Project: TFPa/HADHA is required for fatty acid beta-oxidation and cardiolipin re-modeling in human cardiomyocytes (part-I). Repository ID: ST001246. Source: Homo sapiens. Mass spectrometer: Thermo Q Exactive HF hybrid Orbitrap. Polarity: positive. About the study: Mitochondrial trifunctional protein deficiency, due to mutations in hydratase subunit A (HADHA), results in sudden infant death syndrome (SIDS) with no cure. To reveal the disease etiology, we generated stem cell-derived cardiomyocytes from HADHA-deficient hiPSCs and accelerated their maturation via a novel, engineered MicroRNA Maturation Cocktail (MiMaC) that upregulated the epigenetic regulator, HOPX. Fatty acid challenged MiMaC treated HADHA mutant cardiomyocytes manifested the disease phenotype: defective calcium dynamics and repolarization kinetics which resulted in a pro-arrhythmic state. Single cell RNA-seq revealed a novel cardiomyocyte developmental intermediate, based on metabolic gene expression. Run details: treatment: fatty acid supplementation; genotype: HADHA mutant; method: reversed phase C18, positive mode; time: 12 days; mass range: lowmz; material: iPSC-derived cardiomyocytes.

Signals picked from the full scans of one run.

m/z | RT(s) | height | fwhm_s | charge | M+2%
329.316 | 44 | 3.1e5 | 2 | - | -
397.378 | 44 | 2.9e5 | 4 | - | -
440.336 | 44 | 2.4e5 | 1 | - | -
282.242 | 44 | 2.4e5 | 1 | - | -
243.211 | 44 | 2.4e5 | 1 | - | -
179.143 | 44 | 2.0e5 | 3 | - | -
395.363 | 44 | 2.0e5 | 2 | - | -
231.159 | 44 | 2.0e5 | 1 | - | -
191.179 | 44 | 2.0e5 | 2 | - | -
392.254 | 44 | 1.9e5 | 1 | - | -
355.306 | 44 | 1.8e5 | 2 | - | -
381.347 | 45 | 5.3e5 | 2 | - | -
338.280 | 45 | 4.4e5 | 2 | - | -
125.986 | 45 | 3.2e5 | 38 | - | -
146.063 | 45 | 2.2e5 | 11 | - | -
350.254 | 45 | 3.6e5 | 4 | 1 | -
198.177 | 46 | 2.0e5 | 17 | - | -
259.147 | 47 | 3.4e5 | 39 | - | -
331.217 | 48 | 5.6e5 | 5 | 1 | -
414.321 | 48 | 7.1e5 | 3 | - | -
420.310 | 49 | 2.4e5 | 3 | 1 | -
214.101 | 49 | 5.0e5 | 8 | - | -
317.228 | 50 | 2.8e5 | 8 | - | -
357.311 | 50 | 2.1e5 | 5 | - | -
274.035 | 50 | 2.6e5 | 3 | - | -
282.243 | 51 | 2.2e5 | 5 | 1 | -
315.232 | 51 | 1.9e5 | 3 | 1 | -
450.290 | 51 | 7.4e5 | 3 | 1 | -
297.196 | 51 | 6.1e5 | 3 | 1 | -
270.243 | 51 | 4.9e5 | 7 | - | -
315.300 | 51 | 3.9e5 | 5 | 1 | -
292.225 | 51 | 2.3e5 | 7 | - | -
339.300 | 52 | 2.2e6 | 8 | 1 | 2
440.337 | 52 | 5.4e5 | 4 | 1 | -
252.232 | 52 | 3.1e5 | 4 | - | -
277.216 | 52 | 2.6e5 | 7 | - | -
464.337 | 54 | 4.3e5 | 4 | 1 | -
167.013 | 54 | 2.1e5 | 28 | - | -
329.153 | 55 | 2.9e5 | 3 | 1 | -
214.080 | 56 | 6.3e5 | 6 | - | -
